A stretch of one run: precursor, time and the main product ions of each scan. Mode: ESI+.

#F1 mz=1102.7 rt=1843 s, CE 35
339.1;5
357.2;2
485.3;21
486.3;12
504.3;4
514.2;3
598.4;3
607.3;11
608.4;3
632.6;4
647.2;27
648.3;10
665.3;100
666.2;29
745.3;3
834.3;4
891.5;9
892.4;11
893.5;2
970.4;3
971.5;5
988.4;5
989.5;3
1043.4;18
1044.4;8
1073.5;2
1083.6;22
1084.6;19

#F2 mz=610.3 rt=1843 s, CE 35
174.2;3
192.2;1
195.1;14
196.2;2
224.1;2
236.2;8
322.4;1
336.3;2
337.3;2
348.2;2
365.3;11
366.2;5
368.2;9
369.4;2
397.2;100
398.2;24
404.2;2
413.2;2
434.2;3
435.5;2
436.2;12
437.3;3
448.2;94
449.2;20
577.3;23
578.3;8
591.2;2
592.4;3

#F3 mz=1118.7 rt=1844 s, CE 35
840.3;47
860.4;46
876.8;34
1005.6;100
1015.6;15

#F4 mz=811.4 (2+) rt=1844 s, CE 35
308.3;3
456.3;4
538.2;3
665.8;12
666.5;14
680.1;72
681.0;16
722.6;17
723.5;5
727.7;7
728.5;4
736.3;77
737.0;100
737.9;5
788.1;31
788.9;6
793.2;9
794.0;8
801.8;10
994.5;6
995.5;3
1065.5;10
1066.5;6
1164.5;23
1165.6;16
1166.7;4
1221.6;8
1222.6;6

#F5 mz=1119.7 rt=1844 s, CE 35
648.4;100
763.6;87
1028.9;42
1101.2;38

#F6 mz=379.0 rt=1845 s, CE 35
310.1;41
311.0;100

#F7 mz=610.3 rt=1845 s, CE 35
174.1;3
192.2;2
195.1;15
196.2;1
224.2;2
236.2;7
336.3;2
337.3;2
348.3;2
365.3;12
366.3;4
368.2;9
369.2;2
380.4;2
397.3;100
398.3;22
404.2;2
413.3;2
434.2;3
435.6;1
436.2;13
437.3;2
448.2;93
449.2;25
577.3;22
578.3;8
591.3;3
592.3;3

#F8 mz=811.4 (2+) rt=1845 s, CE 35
308.1;3
439.2;2
456.3;2
665.8;3
666.4;7
680.2;49
680.9;14
722.7;9
723.6;5
727.9;4
728.7;2
736.7;100
737.5;23
788.3;23
789.0;5
793.2;4
794.1;7
801.4;2
802.0;3
994.4;4
995.5;2
1065.5;5
1066.6;5
1164.6;12
1165.6;20
1166.5;6
1221.9;4
1222.7;7

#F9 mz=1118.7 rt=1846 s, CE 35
631.0;17
681.2;50
955.5;92
1002.4;40
1086.7;100

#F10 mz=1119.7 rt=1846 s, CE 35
440.6;33
610.7;13
783.7;41
980.5;83
1066.2;19
1091.9;62
1098.7;9
1099.3;100
1101.6;31

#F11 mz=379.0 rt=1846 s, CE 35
310.0;30
311.0;100

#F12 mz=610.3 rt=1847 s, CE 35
174.2;2
192.2;2
195.1;14
196.2;1
224.2;3
236.2;8
336.1;1
348.3;2
354.2;1
365.3;13
366.2;5
368.2;11
369.2;2
380.3;2
397.2;100
398.3;27
404.3;1
413.2;1
434.2;2
435.5;1
436.2;12
437.3;3
448.2;97
449.2;23
577.3;23
578.3;8
591.3;3
592.3;3

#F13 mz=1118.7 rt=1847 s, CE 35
383.2;44
893.6;67
956.0;23
1037.8;43
1065.2;100
1091.8;70
1100.5;35

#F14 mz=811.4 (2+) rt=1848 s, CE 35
308.1;2
666.1;10
667.0;3
671.4;2
679.8;22
680.5;28
681.5;2
722.6;12
723.5;3
727.8;4
728.5;2
736.6;100
737.4;16
788.1;17
788.9;2
793.3;8
794.1;4
801.7;7
994.5;4
995.5;2
1065.4;5
1066.6;4
1164.6;14
1165.6;11
1166.6;3
1221.6;5
1222.6;4
1223.7;1

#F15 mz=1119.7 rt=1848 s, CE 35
678.5;22
723.7;32
763.4;44
893.7;51
894.3;19
1003.4;32
1023.4;100
1075.8;9
1087.2;59
1090.9;36

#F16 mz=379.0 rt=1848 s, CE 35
310.0;40
310.9;100

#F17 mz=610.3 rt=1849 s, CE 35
174.2;3
192.2;2
195.1;15
196.1;1
224.2;3
236.2;7
336.2;2
337.2;1
348.2;2
365.2;14
366.2;4
368.2;11
369.3;3
380.2;2
397.2;97
398.2;24
404.1;2
413.3;1
434.2;3
436.1;17
437.2;2
448.2;100
449.2;24
577.3;23
578.4;8
591.3;2
592.3;3
593.3;1

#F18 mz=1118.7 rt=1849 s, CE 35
355.0;8
649.4;28
675.6;30
680.3;23
847.0;27
938.7;15
1006.5;31
1090.5;100
1091.9;8

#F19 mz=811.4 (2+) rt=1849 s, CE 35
308.3;2
439.2;2
456.3;2
666.0;10
667.0;3
680.1;49
681.0;9
722.7;14
723.5;3
727.7;4
728.6;2
736.6;100
737.4;17
738.1;2
788.1;18
789.0;3
793.2;4
794.0;5
801.8;5
994.4;3
995.5;3
1065.5;7
1066.5;4
1164.6;14
1165.6;11
1166.5;4
1221.6;6
1222.6;6

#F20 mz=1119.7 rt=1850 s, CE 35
586.3;36
813.4;72
841.1;16
876.6;22
910.6;40
957.1;60
1008.9;7
1036.8;100
1101.6;22

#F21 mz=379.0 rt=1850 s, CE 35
310.0;31
311.0;100

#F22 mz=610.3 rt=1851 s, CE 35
174.3;2
192.1;1
195.1;14
196.2;2
224.2;3
236.1;8
336.3;1
337.2;2
348.3;2
365.2;12
366.3;5
368.1;11
369.3;3
397.3;100
398.3;28
404.3;2
413.3;2
434.2;3
435.6;2
436.3;11
437.3;3
448.2;98
449.3;29
560.3;1
577.3;24
578.3;10
591.3;4
592.3;3

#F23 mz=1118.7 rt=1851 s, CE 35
340.2;35
668.2;95
850.0;26
880.5;67
1054.7;100
1086.5;26
1091.9;31
1100.7;32
1101.5;16

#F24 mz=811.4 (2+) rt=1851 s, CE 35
308.2;2
665.9;8
666.6;9
671.5;2
679.8;27
680.5;31
681.5;2
722.7;12
723.6;2
727.3;2
728.2;3
736.6;100
737.4;15
787.8;10
788.6;11
793.2;8
794.2;4
801.4;3
802.0;5
994.4;3
995.4;3
1065.5;7
1066.5;4
1164.6;15
1165.5;11
1166.5;3
1221.6;6
1222.5;6

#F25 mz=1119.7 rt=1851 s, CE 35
610.4;31
835.4;61
944.6;32
962.2;90
970.7;71
989.3;18
1087.5;76
1092.0;100

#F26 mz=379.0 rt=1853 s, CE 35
310.0;36
311.0;100

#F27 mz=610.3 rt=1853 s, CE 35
174.2;3
192.2;1
195.1;15
196.2;2
224.1;3
236.2;8
336.2;2
348.3;2
365.3;13
366.2;4
368.1;12
369.1;3
380.4;2
397.2;100
398.3;26
404.2;1
413.3;2
434.1;3
435.4;1
436.2;13
437.1;2
448.2;95
449.2;27
560.3;1
577.3;23
578.3;7
591.2;2
592.2;4

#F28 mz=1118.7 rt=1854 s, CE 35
501.7;13
609.6;36
666.5;10
759.3;13
816.9;8
860.5;12
995.2;16
1044.0;29
1046.3;27
1091.8;34
1100.7;11
1103.4;100

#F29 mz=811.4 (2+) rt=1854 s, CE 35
308.2;2
456.2;2
666.2;11
667.1;2
680.1;46
680.9;10
681.6;2
722.4;6
723.1;9
728.0;5
736.6;100
737.5;19
787.9;6
788.6;17
792.8;2
793.6;8
801.8;5
994.5;4
995.5;3
1065.6;6
1066.6;4
1067.5;2
1164.6;14
1165.5;11
1166.6;4
1221.5;5
1222.5;6
1223.7;2

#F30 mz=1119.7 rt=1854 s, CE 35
664.4;12
755.4;27
810.3;58
863.4;20
872.5;53
939.0;68
957.4;51
990.3;33
1033.7;12
1073.6;100
1091.7;34

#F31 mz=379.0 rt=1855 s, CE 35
310.0;31
310.9;100

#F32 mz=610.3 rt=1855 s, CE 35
174.2;2
192.2;1
195.1;13
224.2;2
236.2;6
237.3;1
336.1;1
337.3;1
348.2;2
354.2;1
365.2;12
366.3;4
368.2;10
369.3;2
397.2;100
398.3;24
404.2;1
413.3;1
434.2;3
436.2;15
437.3;3
448.2;97
449.3;25
560.4;1
577.3;23
578.4;10
591.2;2
592.2;3

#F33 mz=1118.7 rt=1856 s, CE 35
629.9;51
644.7;40
908.6;36
956.7;42
1073.4;100
1086.3;54
1090.3;55
1091.4;24

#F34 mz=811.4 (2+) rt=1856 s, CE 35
308.3;3
456.2;2
665.8;7
666.5;11
680.1;56
681.0;11
722.4;6
723.0;9
727.8;4
728.6;4
736.6;100
737.4;25
788.2;23
789.0;6
792.8;3
793.6;8
794.5;2
801.7;5
994.5;5
995.4;3
1065.5;8
1066.4;5
1164.5;14
1165.6;14
1166.5;3
1221.7;7
1222.7;6
1223.6;3

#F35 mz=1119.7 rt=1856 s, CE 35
584.5;41
756.5;30
787.2;96
828.4;62
843.1;33
860.5;73
868.0;33
1001.2;53
1009.5;59
1010.7;100
1101.1;90

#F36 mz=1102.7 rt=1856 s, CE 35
339.2;7
372.4;3
485.3;24
486.3;18
487.2;6
514.3;4
598.3;4
607.3;6
608.4;5
632.4;4
647.3;29
648.3;23
665.3;100
666.4;67
746.4;7
874.5;4
891.3;6
892.4;9
893.3;9
970.4;4
971.5;9
988.6;4
989.5;4
1043.5;10
1044.5;21
1074.5;6
1083.6;15
1084.7;41

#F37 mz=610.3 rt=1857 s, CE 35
174.2;2
192.2;2
195.1;14
196.2;1
224.2;3
236.2;8
336.3;1
337.3;1
348.2;2
365.2;10
366.3;5
368.2;12
369.3;2
380.2;2
397.2;100
398.2;27
404.3;2
413.2;1
434.1;4
436.2;13
437.3;3
448.2;93
449.2;24
560.1;2
577.2;23
578.3;9
591.3;3
592.3;3

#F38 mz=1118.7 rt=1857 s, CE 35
411.4;42
566.8;26
598.6;29
667.3;100
761.9;92
834.3;73
911.9;67
1056.2;55
1100.8;82

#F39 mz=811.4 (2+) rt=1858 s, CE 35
308.3;2
666.1;12
667.0;5
671.7;2
680.1;44
680.9;8
681.5;2
722.4;5
723.1;10
727.8;3
728.6;3
736.6;100
737.4;19
788.2;18
789.0;4
792.9;3
793.6;10
801.8;4
994.4;3
995.5;3
1065.5;6
1066.5;7
1164.6;13
1165.5;14
1166.6;4
1221.5;5
1222.6;7
1358.8;2

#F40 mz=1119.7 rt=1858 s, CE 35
582.2;36
691.5;44
738.5;23
863.0;100
957.5;31

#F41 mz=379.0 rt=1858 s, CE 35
310.0;30
311.0;100

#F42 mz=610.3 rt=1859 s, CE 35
174.2;3
192.3;1
195.1;15
196.1;2
224.1;2
236.2;6
237.2;1
336.2;2
365.2;11
366.2;5
368.2;9
369.3;2
380.1;2
397.2;100
398.2;28
404.3;1
413.3;2
434.2;2
435.6;2
436.2;13
437.2;2
448.2;97
449.3;26
577.3;22
578.3;10
591.3;2
592.3;4
593.2;1

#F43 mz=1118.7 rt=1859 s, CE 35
664.0;43
937.5;100
1091.5;75
1100.8;40

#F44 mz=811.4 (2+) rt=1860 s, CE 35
308.2;2
456.2;3
538.3;2
665.8;6
666.5;8
680.1;49
681.1;9
722.6;15
723.5;3
727.7;5
728.5;2
736.6;100
737.4;18
738.1;2
787.8;10
788.6;15
793.1;9
794.0;3
801.8;3
994.6;4
1065.5;6
1066.4;5
1164.5;16
1165.5;12
1166.5;4
1221.6;5
1222.6;5
1223.7;2

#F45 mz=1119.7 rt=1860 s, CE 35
403.9;90
637.5;46
686.9;35
877.3;100
906.8;31
929.6;19
1031.7;87

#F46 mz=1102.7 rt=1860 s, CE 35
339.2;7
357.2;4
372.3;4
391.3;4
485.3;27
486.3;18
504.4;5
607.4;12
608.4;5
647.3;34
648.4;17
664.7;8
665.3;100
666.4;48
730.3;3
745.3;3
746.2;4
874.4;4
875.5;3
891.4;7
892.4;12
893.3;3
970.5;7
1043.4;14
1044.5;17
1074.5;4
1083.5;22
1084.6;33

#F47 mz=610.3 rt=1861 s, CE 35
174.1;3
192.2;2
195.1;17
196.1;1
224.2;2
236.2;8
336.2;2
337.4;1
348.2;2
365.3;12
366.3;5
368.2;12
369.3;2
380.3;2
397.2;98
398.3;25
413.3;1
434.3;3
435.6;1
436.2;12
437.3;3
448.2;100
449.2;25
560.3;2
577.3;20
578.3;8
591.3;3
592.3;3

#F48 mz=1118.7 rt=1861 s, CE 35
650.3;100
679.5;52
794.7;21
840.8;15
1099.9;72

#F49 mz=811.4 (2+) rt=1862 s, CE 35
308.3;4
456.2;3
538.3;3
665.8;12
666.6;11
680.1;78
680.9;16
722.7;22
723.5;5
728.1;6
736.3;94
737.0;100
738.0;3
787.9;17
788.6;18
792.7;5
793.4;8
794.1;8
801.8;8
994.4;6
995.6;3
1065.5;12
1066.6;6
1164.5;25
1165.6;16
1166.7;5
1221.5;10
1222.6;9

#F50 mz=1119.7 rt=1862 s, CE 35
502.3;67
509.2;26
615.2;58
687.4;100
713.6;49
892.7;50
923.6;91
1021.8;58
1040.3;40
1091.5;52
1101.4;87
1102.6;44

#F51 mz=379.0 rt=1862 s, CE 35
310.0;32
311.0;100

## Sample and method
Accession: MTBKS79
